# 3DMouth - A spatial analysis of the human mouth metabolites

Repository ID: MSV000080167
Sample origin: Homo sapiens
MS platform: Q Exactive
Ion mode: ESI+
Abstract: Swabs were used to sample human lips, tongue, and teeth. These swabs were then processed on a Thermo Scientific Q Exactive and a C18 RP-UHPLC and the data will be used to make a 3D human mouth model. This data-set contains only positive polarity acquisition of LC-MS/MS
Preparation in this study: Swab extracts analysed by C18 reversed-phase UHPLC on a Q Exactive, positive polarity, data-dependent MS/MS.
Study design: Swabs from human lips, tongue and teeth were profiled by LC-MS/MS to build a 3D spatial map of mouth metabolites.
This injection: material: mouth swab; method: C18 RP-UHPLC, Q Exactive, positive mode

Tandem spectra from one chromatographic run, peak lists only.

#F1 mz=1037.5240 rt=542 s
103.076 (100), 1037.517 (42), 147.102 (20), 89.060 (13), 147.049 (9), 95.016 (9), 104.079 (6), 133.086 (6), 225.046 (4), 447.356 (4), 299.067 (4), 87.045 (4), 91.059 (4), 117.092 (4), 285.014 (3), 344.980 (3), 227.024 (2), 219.079 (1)

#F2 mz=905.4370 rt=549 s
905.438 (100), 103.076 (73), 147.101 (14), 89.060 (11), 95.016 (6), 147.047 (5), 104.079 (5), 133.086 (5), 225.042 (4), 87.044 (3), 91.058 (3), 623.357 (3), 299.061 (3), 219.076 (2), 117.091 (2), 206.086 (2), 167.055 (2), 447.349 (2)

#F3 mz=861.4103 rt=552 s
861.413 (100), 103.076 (52), 147.101 (10), 89.060 (7), 147.047 (4), 133.086 (4), 95.016 (4), 104.079 (3), 87.044 (3), 225.042 (2), 91.058 (2), 579.334 (2), 299.062 (2), 167.055 (2), 219.076 (2), 206.087 (2), 117.091 (2), 145.068 (1)

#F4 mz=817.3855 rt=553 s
817.386 (100), 103.076 (53), 147.101 (11), 89.060 (6), 147.047 (5), 535.309 (5), 104.079 (4), 95.016 (4), 133.086 (4), 87.045 (2), 225.043 (2), 191.073 (2), 299.061 (2), 285.010 (2), 167.056 (1), 115.075 (1), 145.068 (1), 536.311 (1)

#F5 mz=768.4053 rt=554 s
103.076 (100), 147.101 (28), 299.061 (12), 167.055 (11), 147.047 (9), 237.079 (7), 311.097 (5), 89.060 (5), 104.079 (5), 225.043 (5), 149.045 (4), 191.073 (4), 207.086 (3), 115.075 (3), 159.101 (3), 133.086 (3), 300.062 (3), 87.045 (3)

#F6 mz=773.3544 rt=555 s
773.359 (100), 103.076 (34), 147.101 (7), 491.282 (7), 147.047 (4), 89.060 (4), 95.016 (4), 104.079 (3), 133.086 (2), 492.285 (2), 91.058 (2), 225.042 (1), 145.068 (1), 87.045 (1), 299.061 (1), 167.055 (1), 447.347 (1), 191.073 (1)

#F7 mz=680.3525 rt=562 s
103.076 (100), 147.101 (33), 237.079 (11), 299.061 (10), 167.055 (10), 311.097 (9), 207.086 (9), 225.043 (5), 181.071 (5), 104.079 (5), 255.089 (4), 281.105 (3), 149.045 (3), 312.098 (3), 300.062 (3), 148.105 (3), 159.101 (3), 251.113 (2)

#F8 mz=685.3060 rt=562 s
685.307 (100), 103.076 (23), 309.278 (6), 147.101 (5), 89.060 (4), 147.047 (3), 133.086 (3), 307.262 (3), 403.229 (2), 95.016 (2), 225.043 (2), 104.079 (1), 81.070 (1), 95.086 (1), 299.061 (1), 87.044 (1), 91.058 (1), 145.068 (1)

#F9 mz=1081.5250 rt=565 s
103.076 (100), 1081.525 (72), 255.231 (69), 309.278 (50), 147.101 (21), 89.060 (10), 104.079 (8), 147.047 (6), 95.016 (6), 133.086 (5), 87.044 (5), 283.262 (5), 225.043 (4), 95.086 (4), 281.248 (3), 299.062 (2), 83.086 (2), 117.091 (2)

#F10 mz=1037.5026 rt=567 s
103.076 (100), 1037.499 (66), 147.101 (20), 89.060 (11), 104.079 (7), 147.047 (6), 255.231 (5), 133.086 (5), 95.016 (5), 87.045 (4), 309.278 (4), 225.042 (4), 91.058 (4), 117.091 (3), 299.062 (3), 167.056 (3), 148.105 (2), 191.074 (2)

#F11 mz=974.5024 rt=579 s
103.076 (100), 147.101 (23), 239.095 (19), 299.061 (12), 147.047 (10), 89.060 (10), 167.055 (7), 91.058 (6), 104.079 (5), 133.086 (5), 95.016 (5), 87.045 (5), 225.042 (4), 115.076 (4), 191.073 (4), 117.091 (4), 240.095 (4), 221.084 (4)

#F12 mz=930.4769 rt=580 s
103.076 (100), 147.101 (22), 239.095 (18), 147.047 (11), 299.061 (11), 89.060 (8), 167.055 (7), 91.058 (5), 104.079 (5), 225.043 (5), 133.086 (5), 95.016 (5), 237.079 (4), 115.075 (4), 87.045 (4), 117.091 (4), 191.073 (4), 221.084 (3)

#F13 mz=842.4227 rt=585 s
103.076 (100), 147.101 (25), 239.095 (14), 299.061 (10), 147.047 (10), 237.079 (6), 167.055 (6), 89.060 (5), 104.079 (5), 225.043 (5), 91.058 (4), 311.097 (4), 191.073 (4), 95.016 (4), 115.076 (3), 207.087 (3), 159.101 (3), 87.045 (3)

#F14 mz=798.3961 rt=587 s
103.076 (100), 147.101 (24), 239.095 (11), 299.061 (10), 237.079 (8), 167.055 (6), 104.079 (5), 225.043 (5), 91.058 (4), 207.087 (4), 311.097 (4), 181.071 (4), 89.060 (4), 147.047 (4), 115.075 (3), 300.062 (3), 191.073 (3), 95.016 (3)

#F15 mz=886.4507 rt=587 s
103.076 (100), 147.101 (23), 239.095 (18), 147.047 (11), 299.062 (10), 89.060 (9), 167.055 (6), 91.058 (6), 95.016 (5), 133.086 (5), 104.080 (5), 191.073 (5), 237.079 (4), 87.045 (4), 225.043 (4), 221.087 (4), 117.091 (3), 240.096 (3)

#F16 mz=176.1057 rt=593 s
135.079 (100), 176.106 (57), 134.071 (57), 82.053 (34), 95.061 (24), 94.053 (18), 136.086 (14), 108.068 (10), 93.045 (9), 161.082 (8), 153.089 (7), 120.056 (7), 122.071 (6), 136.074 (6), 137.082 (5), 83.061 (5), 110.072 (5), 149.082 (4)

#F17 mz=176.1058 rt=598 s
135.079 (100), 176.106 (62), 134.071 (58), 82.053 (35), 95.061 (23), 94.053 (18), 136.086 (13), 108.069 (9), 161.082 (9), 93.045 (8), 153.089 (7), 120.056 (7), 136.074 (6), 122.071 (6), 137.082 (5), 83.061 (4), 110.071 (4), 149.082 (4)

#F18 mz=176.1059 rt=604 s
135.079 (100), 134.071 (60), 176.106 (56), 82.053 (34), 95.061 (24), 94.053 (18), 136.086 (16), 93.045 (10), 108.068 (9), 161.082 (9), 122.071 (8), 136.074 (7), 120.056 (7), 153.090 (7), 137.082 (6), 110.072 (6), 97.076 (5), 83.061 (5)

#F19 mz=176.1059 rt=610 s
135.079 (100), 176.106 (58), 134.071 (58), 82.053 (35), 95.061 (24), 94.053 (17), 136.086 (13), 161.082 (10), 93.045 (9), 108.068 (9), 136.074 (8), 122.071 (7), 120.056 (7), 153.089 (6), 137.082 (5), 149.082 (5), 110.072 (5), 83.061 (5)

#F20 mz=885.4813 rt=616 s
103.076 (100), 147.101 (18), 89.060 (11), 147.047 (8), 95.016 (7), 225.042 (6), 133.086 (6), 91.058 (5), 299.061 (5), 104.080 (5), 87.045 (4), 167.055 (4), 285.010 (3), 447.347 (3), 359.027 (2), 145.070 (2), 227.026 (2), 117.093 (2)

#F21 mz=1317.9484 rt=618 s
103.076 (100), 1317.934 (80), 147.102 (22), 89.061 (11), 95.017 (10), 147.048 (4), 299.066 (4), 117.093 (4), 225.045 (4), 104.080 (3), 552.105 (3), 772.149 (3), 153.038 (3)

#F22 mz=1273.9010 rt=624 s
1273.910 (100), 103.076 (95), 147.101 (20), 89.061 (8), 991.652 (5), 309.282 (4), 91.058 (4), 225.045 (3), 95.017 (3), 847.001 (3), 865.043 (3), 782.914 (3), 87.045 (3), 310.282 (3), 742.807 (2), 770.632 (2), 438.759 (2), 299.063 (2)

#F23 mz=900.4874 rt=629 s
103.076 (100), 147.102 (20), 89.060 (10), 147.047 (8), 133.088 (6), 95.016 (6), 225.043 (5), 91.058 (5), 104.079 (5), 299.061 (5), 87.045 (3), 167.058 (3), 285.014 (2), 447.356 (2), 145.070 (2), 115.077 (2), 195.053 (2), 177.115 (2)

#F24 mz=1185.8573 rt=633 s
1185.856 (100), 103.076 (62), 147.101 (12), 89.061 (5), 95.017 (5), 147.049 (4), 903.616 (4), 310.285 (3), 133.088 (2), 91.059 (2), 447.351 (2), 225.045 (2), 299.065 (1), 104.080 (1), 87.045 (1), 115.076 (1), 904.615 (1), 311.289 (1)

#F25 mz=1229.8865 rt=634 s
1229.880 (100), 103.076 (98), 147.102 (20), 147.048 (5), 89.061 (5), 95.017 (4), 133.087 (4), 397.405 (3), 104.080 (2), 299.064 (2), 310.287 (2), 1106.935 (2), 910.642 (2), 91.059 (2), 181.072 (2), 117.093 (2), 167.057 (2), 168.930 (2)

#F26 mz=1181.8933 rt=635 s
309.279 (100), 310.282 (30), 103.076 (12), 95.086 (4), 83.086 (4), 81.070 (4), 311.285 (4), 89.060 (3), 109.101 (2), 97.102 (2), 121.103 (2), 133.088 (2), 353.304 (2), 147.104 (2), 93.071 (2), 123.118 (1), 107.087 (1), 354.315 (1)

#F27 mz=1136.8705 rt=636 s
309.278 (100), 310.282 (21), 103.076 (12), 97.102 (4), 95.086 (4), 83.087 (4), 81.070 (4), 89.060 (3), 109.101 (3), 353.305 (3), 147.103 (2), 121.103 (2), 133.087 (2), 99.045 (1), 87.045 (1), 93.071 (1), 311.291 (1), 79.056 (1)

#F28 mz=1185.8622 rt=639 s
1185.856 (100), 103.076 (66), 147.104 (11), 89.061 (6), 903.610 (3), 133.087 (3), 104.080 (2), 95.017 (2), 147.048 (2), 343.973 (2), 310.287 (2), 299.064 (2), 495.284 (2), 630.681 (2), 167.057 (1), 225.048 (1), 140.028 (1)

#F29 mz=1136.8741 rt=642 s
309.279 (100), 310.282 (20), 103.076 (13), 309.246 (5), 95.086 (4), 81.070 (4), 89.060 (3), 83.086 (3), 109.102 (3), 353.304 (3), 97.102 (2), 147.103 (2), 133.086 (2), 121.101 (1), 93.071 (1), 135.119 (1), 79.056 (1), 107.087 (1)

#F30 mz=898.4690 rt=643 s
103.076 (100), 309.278 (28), 147.101 (20), 89.060 (11), 104.079 (6), 133.086 (6), 147.047 (6), 95.017 (5), 299.062 (5), 310.282 (5), 225.046 (5), 87.045 (4), 91.059 (4), 117.093 (3), 195.054 (3), 447.355 (3), 237.083 (3), 359.033 (2)

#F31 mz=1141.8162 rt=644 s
1141.831 (100), 103.076 (76), 147.102 (16), 89.061 (7), 104.079 (6), 147.048 (5), 133.087 (3), 95.017 (2), 299.065 (2), 167.056 (2), 859.578 (2), 87.045 (2), 495.280 (2), 91.923 (2), 117.091 (2), 484.726 (2), 837.074 (1), 225.044 (1)

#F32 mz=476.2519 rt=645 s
200.237 (100), 433.207 (34), 155.070 (31), 201.241 (25), 173.083 (8), 434.219 (6), 217.110 (6), 130.161 (5), 111.045 (5), 389.184 (4), 156.076 (2), 202.247 (2), 85.077 (2), 116.145 (1), 103.077 (1), 90.978 (1), 153.855 (1), 87.056 (1)

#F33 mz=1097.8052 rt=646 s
1097.803 (100), 103.076 (65), 147.102 (12), 89.061 (6), 147.049 (5), 95.017 (5), 447.351 (3), 104.080 (2), 225.045 (2), 299.065 (2), 87.045 (2), 91.058 (2), 407.232 (2), 148.107 (1), 521.863 (1), 133.087 (1), 615.519 (1), 77.007 (1)

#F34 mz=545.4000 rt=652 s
200.237 (100), 270.315 (23), 201.241 (14), 271.318 (4), 200.212 (3), 90.978 (2), 116.145 (2), 270.288 (1)

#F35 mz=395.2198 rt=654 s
174.990 (100), 331.177 (92), 189.006 (80), 349.188 (68), 173.011 (59), 177.008 (54), 116.972 (36), 333.181 (32), 203.024 (32), 131.002 (28), 367.206 (26), 145.018 (24), 187.029 (24), 332.188 (24), 158.997 (24), 334.818 (22), 351.191 (22), 185.013 (22)

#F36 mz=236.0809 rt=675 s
213.923 (100), 236.080 (32), 155.072 (28), 183.912 (22), 169.933 (22), 201.923 (21), 203.942 (16), 231.933 (14), 163.030 (11), 219.934 (10), 113.965 (8), 111.046 (7), 214.926 (7), 193.100 (6), 185.930 (5), 214.089 (5), 173.084 (5), 217.110 (5)

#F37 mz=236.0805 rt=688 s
213.922 (100), 169.933 (21), 183.912 (21), 201.922 (20), 203.938 (18), 236.080 (17), 155.070 (17), 231.933 (15), 214.926 (9), 219.933 (8), 173.081 (7), 163.030 (7), 214.086 (7), 185.930 (4), 111.046 (4), 213.893 (4), 193.099 (4), 84.961 (4)

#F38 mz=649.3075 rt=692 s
155.070 (100), 217.110 (29), 173.082 (15), 111.045 (13), 649.316 (9), 156.076 (7), 421.814 (6), 544.523 (6), 118.867 (6)

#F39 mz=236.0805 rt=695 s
213.922 (100), 201.923 (26), 169.933 (22), 183.912 (20), 155.070 (18), 231.933 (18), 203.938 (18), 236.080 (17), 219.933 (10), 163.030 (7), 173.081 (7), 214.927 (7), 111.046 (5), 185.931 (5), 214.088 (5), 213.893 (4), 193.100 (3), 186.938 (2)

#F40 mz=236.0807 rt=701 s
213.922 (100), 201.922 (21), 169.933 (21), 236.080 (20), 203.938 (19), 183.912 (18), 231.933 (18), 155.072 (17), 219.933 (10), 214.927 (8), 163.028 (8), 173.081 (6), 111.045 (5), 185.930 (4), 193.100 (4), 217.110 (3), 214.089 (3), 83.050 (3)

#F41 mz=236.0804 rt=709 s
213.922 (100), 201.922 (24), 169.933 (23), 203.938 (23), 183.912 (22), 155.070 (21), 236.080 (20), 231.933 (19), 219.933 (11), 163.028 (8), 173.083 (7), 185.928 (7), 214.089 (7), 214.927 (6), 111.045 (6), 217.110 (4), 129.056 (4), 195.915 (2)

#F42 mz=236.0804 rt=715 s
213.922 (100), 236.084 (27), 201.922 (22), 155.070 (22), 183.912 (22), 169.933 (20), 203.938 (20), 231.933 (18), 173.081 (10), 214.086 (9), 219.934 (9), 163.028 (8), 185.928 (7), 111.044 (7), 214.927 (7), 217.110 (4), 193.099 (4), 156.075 (3)
